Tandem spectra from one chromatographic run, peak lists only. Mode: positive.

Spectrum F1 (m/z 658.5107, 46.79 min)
226.954|381
297.948|251
320.239|221
371.167|256
375.255|311
442.172|226
523.107|266
563.375|321
617.435|231
628.385|241
628.904|256
655.452|407
656.463|236
658.512|999

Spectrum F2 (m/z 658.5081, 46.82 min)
166.932|362
199.159|368
212.092|287
226.948|437
311.954|356
350.202|312
430.924|493
524.138|312
527.324|293
615.440|293
621.440|337
655.493|356
655.852|318
658.511|999

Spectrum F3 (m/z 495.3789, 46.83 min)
111.992|146
158.967|216
203.171|133
226.951|999
294.946|118
352.114|143
357.147|266
358.152|188
362.925|231
377.173|128
425.131|178
426.143|135
493.316|151
495.379|841

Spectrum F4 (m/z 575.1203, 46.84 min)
158.969|223
164.930|228
226.957|441
242.924|274
315.142|264
370.156|426
371.162|999
390.200|269
425.154|223
439.145|441
490.294|233
507.142|842
539.367|249
541.281|294

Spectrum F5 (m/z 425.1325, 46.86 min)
149.047|229
225.052|219
257.108|177
258.040|156
285.182|224
357.149|999
357.200|281
358.154|432
359.165|245
375.167|307
385.179|421
411.361|161
422.321|219
423.305|484

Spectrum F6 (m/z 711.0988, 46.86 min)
186.856|260
226.958|328
242.926|274
294.941|264
318.728|279
371.163|999
372.210|279
430.910|367
439.160|338
507.135|284
575.120|485
606.865|309
643.109|362
647.541|470

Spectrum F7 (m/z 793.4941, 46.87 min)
155.070|323
184.074|749
198.981|530
226.948|999
242.937|299
298.920|372
329.253|299
463.220|396
477.241|311
515.271|299
780.560|347
790.472|311
790.524|305
793.502|908

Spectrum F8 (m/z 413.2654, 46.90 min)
204.812|121
206.095|128
247.054|112
369.148|104
370.240|104
371.161|999
371.207|126
372.168|413
373.159|123
374.153|102
377.690|104
389.167|121
411.305|185
413.267|639

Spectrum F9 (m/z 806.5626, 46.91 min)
119.089|195
146.978|336
158.968|229
226.953|999
362.931|320
430.914|255
477.197|233
498.903|225
534.380|221
541.854|198
624.512|229
669.174|202
669.490|252
806.564|385

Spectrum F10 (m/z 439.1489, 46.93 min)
202.109|95
238.252|115
267.099|97
371.163|999
371.213|99
372.168|415
373.112|97
377.211|99
389.212|129
390.167|106
397.284|79
437.224|183
437.333|81
439.151|404

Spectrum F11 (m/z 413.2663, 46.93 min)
226.956|65
235.793|101
273.149|78
291.840|65
347.178|60
369.141|78
369.379|60
371.162|999
372.167|259
373.160|73
374.361|95
411.298|104
411.336|84
413.263|287

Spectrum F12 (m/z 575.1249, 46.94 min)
163.114|297
226.948|411
301.215|328
310.925|265
313.269|286
371.158|983
372.165|375
439.150|999
495.375|265
507.131|525
509.149|328
539.795|260
550.985|270
575.126|359

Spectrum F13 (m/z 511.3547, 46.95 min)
216.138|557
223.809|254
226.944|279
242.924|999
274.857|285
281.892|254
372.167|406
374.176|388
440.144|436
441.101|345
441.216|279
476.240|303
508.374|260
511.351|896

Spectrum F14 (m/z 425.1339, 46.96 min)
133.047|169
159.113|165
218.920|143
242.247|143
313.219|180
332.262|131
357.146|999
358.164|207
377.160|139
381.199|143
386.041|150
386.202|161
423.215|169
423.338|139

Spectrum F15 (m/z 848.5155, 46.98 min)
158.966|370
226.952|460
362.924|468
407.323|299
430.942|370
439.147|295
446.889|295
463.319|999
487.109|232
643.094|307
665.453|437
666.459|260
711.109|452
848.508|448

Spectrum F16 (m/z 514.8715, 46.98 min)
104.982|229
158.966|201
174.937|197
177.117|225
216.133|176
218.117|184
242.924|999
304.974|197
311.933|295
312.927|180
378.894|291
430.901|201
511.358|180
513.327|201

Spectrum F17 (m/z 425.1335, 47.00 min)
123.113|109
165.089|111
189.130|86
214.097|120
273.182|116
345.375|95
357.148|999
367.329|73
385.175|114
407.396|107
411.179|93
423.301|86
423.342|84
425.137|120

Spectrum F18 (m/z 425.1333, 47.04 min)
161.134|124
324.331|124
356.257|107
357.149|999
358.154|415
358.678|124
359.137|116
359.176|121
372.851|107
406.326|130
422.243|104
423.308|231
423.359|127
425.130|119

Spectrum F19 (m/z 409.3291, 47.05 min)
99.025|228
126.038|252
129.015|271
179.105|209
195.154|205
297.083|219
301.142|252
341.244|209
355.169|214
371.160|999
397.815|233
406.268|209
407.286|428
409.326|880

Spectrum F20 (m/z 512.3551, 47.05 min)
142.939|284
174.939|216
226.955|268
230.192|200
242.926|999
353.282|220
362.933|192
373.118|316
373.162|224
378.898|464
395.316|188
441.145|204
469.270|192
482.280|192

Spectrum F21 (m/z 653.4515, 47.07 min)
106.950|207
158.962|334
191.204|138
226.951|285
227.010|125
242.927|307
264.278|118
378.900|134
379.920|134
395.960|125
447.902|127
619.902|147
650.431|136
653.452|999

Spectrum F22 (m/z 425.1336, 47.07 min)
106.069|78
137.132|74
149.046|159
162.128|100
241.196|85
308.908|142
357.147|999
358.149|153
359.143|172
365.342|76
385.180|76
387.153|83
390.360|112
423.311|87

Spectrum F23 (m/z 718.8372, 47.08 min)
106.956|559
158.963|592
166.149|320
226.952|983
242.924|999
242.952|500
362.925|565
430.916|331
446.889|320
575.503|581
576.504|375
651.876|326
715.502|369
716.504|413

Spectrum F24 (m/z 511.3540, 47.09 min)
90.976|648
134.031|584
142.938|999
242.924|744
371.163|500
372.166|946
373.122|574
373.161|531
374.163|563
413.265|606
441.281|531
507.194|563
508.404|542
511.355|765

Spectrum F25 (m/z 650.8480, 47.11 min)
142.945|507
158.968|530
226.950|825
242.927|999
358.155|454
362.923|659
378.909|590
430.909|416
446.881|787
447.906|492
647.434|439
647.468|492
648.434|628
648.465|462

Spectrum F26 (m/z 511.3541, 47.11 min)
142.946|207
174.934|227
226.948|424
242.927|999
243.941|232
312.274|217
357.141|227
372.169|490
374.169|232
378.896|222
378.952|227
441.224|207
494.354|207
511.357|863

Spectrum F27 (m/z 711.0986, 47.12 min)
122.924|193
158.959|248
226.952|879
242.928|321
357.155|295
370.156|197
371.164|999
439.148|241
446.893|230
507.127|507
575.134|343
643.104|295
644.116|255
711.090|255

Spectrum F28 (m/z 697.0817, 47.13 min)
108.950|179
226.949|355
231.937|255
275.948|179
317.218|217
327.221|210
357.152|999
358.145|404
359.164|225
363.938|179
430.918|347
477.141|210
561.101|313
629.095|370

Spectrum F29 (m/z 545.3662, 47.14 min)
141.095|642
158.956|628
174.941|628
230.927|999
271.175|599
343.148|614
385.267|699
474.812|671
479.160|699
480.245|656
510.377|856
529.263|656
543.383|884
543.526|628

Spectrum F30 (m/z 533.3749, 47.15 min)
116.072|318
122.929|324
137.058|272
158.971|305
159.966|298
226.953|804
261.911|311
297.955|285
357.143|285
417.375|298
468.209|422
472.289|285
495.385|279
533.376|999

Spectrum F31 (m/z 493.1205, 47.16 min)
150.103|140
154.067|133
158.958|133
270.976|127
335.225|112
357.148|999
359.145|146
424.147|121
424.868|149
425.130|677
426.139|251
451.347|112
490.305|177
491.384|112

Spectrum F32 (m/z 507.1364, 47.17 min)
226.950|186
339.287|183
369.150|229
371.165|999
372.171|322
374.129|156
439.150|909
440.153|202
441.139|159
441.146|189
486.239|302
504.320|169
504.450|179
505.241|153

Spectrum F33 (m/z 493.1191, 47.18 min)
179.087|139
208.840|128
312.137|133
357.148|999
358.152|340
359.160|199
362.922|128
371.302|125
421.831|128
425.135|547
426.140|218
427.183|128
487.897|158
491.132|166

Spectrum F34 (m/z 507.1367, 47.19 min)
174.930|146
230.938|146
371.164|999
371.210|149
372.169|410
373.116|185
405.918|163
438.904|152
439.148|648
440.151|337
441.148|194
472.772|146
484.424|146
507.139|208

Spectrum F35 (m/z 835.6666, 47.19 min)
158.962|150
226.953|999
294.946|145
357.146|128
362.924|182
425.138|128
430.915|211
493.124|250
566.892|339
652.592|173
697.088|141
703.856|130
770.870|126
835.666|152

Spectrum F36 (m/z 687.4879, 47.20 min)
123.037|370
171.991|370
175.041|346
228.860|378
357.148|385
446.896|433
462.805|385
501.304|346
534.031|354
600.800|433
684.447|330
685.441|999
685.533|614
687.493|865

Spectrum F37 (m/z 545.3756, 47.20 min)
158.963|281
201.115|380
216.136|703
218.924|338
226.951|281
314.887|345
362.933|317
371.165|281
407.201|338
448.161|345
498.334|310
508.782|302
543.382|310
545.375|999

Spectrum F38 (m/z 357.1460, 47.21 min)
132.081|30
158.967|36
221.942|26
258.712|22
277.904|25
308.871|30
309.903|31
347.357|19
353.246|10
355.016|14
355.250|29
355.410|18
357.148|999

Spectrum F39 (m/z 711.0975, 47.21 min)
108.950|191
158.964|275
226.954|425
370.161|191
371.163|999
439.155|219
499.320|205
507.129|327
561.107|188
579.426|233
643.108|341
645.381|216
647.560|205
708.444|191

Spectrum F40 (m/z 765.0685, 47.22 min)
226.951|540
301.733|339
357.145|999
358.147|427
425.140|427
493.120|415
498.910|465
561.096|377
561.124|509
629.099|390
697.090|873
728.993|339
736.628|364
761.485|364

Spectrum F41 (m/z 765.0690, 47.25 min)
122.865|272
158.959|416
226.954|999
357.146|977
375.154|294
425.126|372
493.153|272
580.514|266
586.524|300
601.517|328
629.095|572
697.093|372
761.470|322
763.474|328

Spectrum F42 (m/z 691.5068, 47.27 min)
216.922|331
216.983|326
226.950|382
357.150|999
358.143|365
524.486|303
534.284|314
620.426|292
620.446|314
659.407|303
671.819|292
687.496|309
688.493|314
691.513|662

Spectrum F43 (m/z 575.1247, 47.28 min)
146.121|165
222.909|178
226.947|159
239.029|203
255.052|155
295.091|155
371.164|479
372.166|222
378.900|162
439.145|155
441.103|206
470.288|171
507.142|999
508.135|190

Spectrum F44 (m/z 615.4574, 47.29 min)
142.936|308
207.033|358
226.949|506
261.161|345
325.216|314
335.225|302
339.190|469
379.738|308
479.143|314
551.378|345
612.377|314
613.337|450
613.438|561
615.461|999

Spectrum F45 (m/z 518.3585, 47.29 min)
133.100|371
188.110|371
216.141|999
217.150|379
217.197|340
218.159|356
236.157|416
242.927|462
343.217|484
381.321|340
482.285|469
516.371|340
516.403|379
518.360|598

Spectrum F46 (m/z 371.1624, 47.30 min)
122.072|52
233.019|41
235.747|34
254.731|36
254.947|34
263.161|38
312.137|46
313.322|38
324.327|44
344.323|38
369.144|79
369.253|37
369.387|59
371.164|999

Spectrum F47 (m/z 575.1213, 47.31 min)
160.035|181
227.949|191
272.972|219
371.162|999
371.214|181
372.170|275
439.145|230
441.112|265
507.136|376
507.183|188
510.155|244
545.355|198
573.346|195
573.419|254

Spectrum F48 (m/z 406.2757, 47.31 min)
98.985|145
105.035|160
126.038|365
142.050|201
143.036|134
199.221|149
250.174|127
270.974|145
335.409|205
376.879|101
403.269|157
403.325|104
404.108|89
406.278|999

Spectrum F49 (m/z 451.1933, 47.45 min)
136.929|164
326.922|164
351.129|166
387.152|380
402.837|169
405.161|999
414.859|264
421.171|228
423.171|383
424.177|183
428.179|457
428.319|195
429.185|245
432.873|212

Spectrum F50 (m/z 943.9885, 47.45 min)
359.198|128
386.144|148
387.070|128
389.822|181
637.691|148
666.590|134
747.668|206
787.142|131
840.602|159
864.282|159
876.723|165
904.591|131
941.482|151
943.992|999

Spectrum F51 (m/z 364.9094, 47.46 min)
204.090|611
250.854|574
282.875|583
300.886|666
302.347|583
318.383|675
318.902|906
319.188|657
327.823|629
334.892|574
337.210|999
339.923|592
343.824|647
362.879|574

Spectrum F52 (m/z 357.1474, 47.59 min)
244.901|450
263.871|450
263.916|442
288.888|475
295.809|491
300.890|590
308.895|459
312.935|565
318.908|500
319.058|450
320.883|679
331.901|532
336.911|581
357.146|999

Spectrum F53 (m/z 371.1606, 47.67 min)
134.954|527
275.832|389
284.846|402
294.930|458
323.393|381
324.990|423
330.210|430
331.224|437
332.857|395
336.226|430
337.894|395
340.040|416
348.870|458
354.887|999

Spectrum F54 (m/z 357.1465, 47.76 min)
244.021|402
254.873|388
282.875|395
294.882|453
298.744|410
299.903|402
312.896|525
313.360|395
314.902|467
318.915|410
329.881|618
340.880|424
341.957|424
357.150|999

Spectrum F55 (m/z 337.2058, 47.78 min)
216.889|240
259.900|304
266.855|237
276.906|755
294.917|999
294.945|252
295.918|470
296.921|593
302.901|233
312.931|390
313.926|319
317.940|376
319.204|413
320.246|255

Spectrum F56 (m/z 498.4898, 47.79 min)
306.118|523
392.454|609
395.913|599
423.948|561
425.838|561
431.505|638
437.204|514
440.133|533
447.995|523
450.149|571
465.010|542
468.477|999
476.966|619
479.702|561

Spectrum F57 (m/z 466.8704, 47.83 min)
324.857|310
343.865|290
368.885|379
374.829|285
383.156|492
396.860|285
406.005|300
419.168|374
429.277|290
439.795|285
442.189|999
450.006|315
461.863|315
464.878|521

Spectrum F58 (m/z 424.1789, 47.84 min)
61.977|555
361.878|675
363.895|509
366.373|592
373.350|518
383.370|611
395.846|574
401.350|518
402.059|537
402.191|546
402.937|509
406.751|546
406.827|527
419.162|999

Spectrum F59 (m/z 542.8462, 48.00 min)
385.772|127
410.843|143
428.859|157
446.852|217
454.937|159
464.875|183
489.464|121
498.181|149
498.493|999
499.001|161
507.496|382
507.995|191
510.001|189
517.103|135

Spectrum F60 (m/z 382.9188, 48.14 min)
264.894|548
285.810|588
296.870|725
309.220|568
314.874|627
318.880|607
324.857|578
335.365|696
340.874|999
348.064|656
348.847|578
355.869|696
357.034|685
360.875|646

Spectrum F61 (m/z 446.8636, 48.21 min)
274.851|416
304.832|451
314.858|389
315.833|437
324.355|444
328.884|430
357.854|423
361.380|444
366.868|451
382.311|381
402.350|389
408.172|402
414.863|999
427.519|500

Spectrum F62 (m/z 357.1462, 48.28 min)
212.921|601
224.894|592
228.905|610
253.881|628
273.870|530
298.899|548
299.902|690
312.056|566
314.928|999
321.903|619
323.899|672
336.846|539
336.919|849
337.201|637

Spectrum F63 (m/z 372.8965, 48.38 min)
230.933|685
294.889|357
318.869|557
320.395|378
320.898|414
336.876|578
338.216|442
342.053|428
351.893|421
354.889|999
355.888|471
357.395|364
365.027|371
372.894|814

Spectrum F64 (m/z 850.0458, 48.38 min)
647.640|302
660.678|294
698.304|325
712.020|387
724.659|302
734.689|271
746.690|302
771.590|310
774.172|573
790.472|279
793.192|294
808.005|999
809.039|287
831.315|333

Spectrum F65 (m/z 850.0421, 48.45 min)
575.338|303
634.862|297
639.682|369
682.854|279
712.736|242
743.844|242
749.638|309
762.968|254
777.662|333
783.391|272
790.147|242
807.995|999
811.020|260
850.030|430

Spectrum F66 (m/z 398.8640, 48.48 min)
293.351|564
298.345|574
305.913|500
314.107|527
341.864|592
344.194|592
351.881|537
361.878|509
366.849|546
366.876|870
369.010|564
369.874|999
383.203|620
388.869|564

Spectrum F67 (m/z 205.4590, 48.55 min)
120.950|354
138.967|451
142.926|329
145.933|335
151.918|309
170.946|354
174.980|999
175.928|348
181.960|322
183.950|329
184.969|541
186.976|316
192.956|599
198.960|419

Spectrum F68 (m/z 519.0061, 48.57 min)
175.119|337
278.261|377
403.792|423
408.481|337
433.859|370
442.481|344
454.159|370
457.841|397
462.543|351
484.313|509
498.490|999
498.981|397
507.495|576
508.002|549

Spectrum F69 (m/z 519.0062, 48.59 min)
97.028|435
283.890|500
385.835|459
408.164|556
433.843|419
456.817|846
479.585|435
492.472|435
493.943|435
494.969|467
498.487|774
502.810|483
507.494|999
510.000|475

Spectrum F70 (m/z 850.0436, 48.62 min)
372.693|316
661.716|266
669.053|247
718.333|247
725.714|247
732.669|329
760.652|272
805.151|259
807.999|999
808.102|266
817.917|316
836.899|297
847.989|291
850.043|461

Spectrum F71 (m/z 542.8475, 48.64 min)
265.726|175
384.103|170
425.822|175
428.853|209
446.863|246
451.491|233
464.877|368
480.484|201
489.487|344
498.494|723
498.604|170
499.003|273
507.496|999
508.006|270

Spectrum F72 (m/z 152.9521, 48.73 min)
110.013|174
116.930|190
118.921|85
125.990|166
128.018|139
130.023|147
134.940|999
144.003|213
152.950|170

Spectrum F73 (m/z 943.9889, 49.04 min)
293.678|72
462.244|90
638.335|63
680.175|97
685.143|57
695.998|105
801.622|68
809.672|90
814.377|72
850.597|74
868.651|105
889.645|59
897.314|110
943.993|999

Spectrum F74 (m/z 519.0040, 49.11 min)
254.883|389
276.857|382
382.833|370
399.030|339
447.503|389
458.152|370
478.845|321
480.517|395
489.481|327
497.348|370
498.496|999
507.492|833
513.800|370
519.007|438

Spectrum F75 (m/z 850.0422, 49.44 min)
313.780|346
354.169|322
718.685|338
755.094|346
765.674|228
786.663|268
802.135|299
806.687|268
807.985|999
808.993|252
809.029|283
809.999|252
814.127|220
830.983|283

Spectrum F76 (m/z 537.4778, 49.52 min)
206.101|274
235.909|285
300.900|333
465.010|291
480.295|363
490.792|375
498.494|999
498.804|285
499.510|410
500.822|285
507.492|714
509.996|392
519.013|333
520.539|309

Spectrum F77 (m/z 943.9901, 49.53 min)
368.894|83
754.712|71
773.758|101
806.286|71
849.652|115
863.634|65
872.595|77
888.708|75
890.582|75
925.147|69
929.599|63
930.054|71
930.564|69
943.991|999

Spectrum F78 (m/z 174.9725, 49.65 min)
124.979|159
133.980|450
134.942|154
134.979|168
138.953|433
142.984|148
146.954|145
154.956|259
156.962|945
158.001|165
158.968|148
163.968|151
172.967|168
174.973|999

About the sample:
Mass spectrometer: maXis
This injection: dose: 10 mg per 100 uL; run type: medium control; material: plant feed
Data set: Autism MIA mouse model 20140808
Tags: proteomics
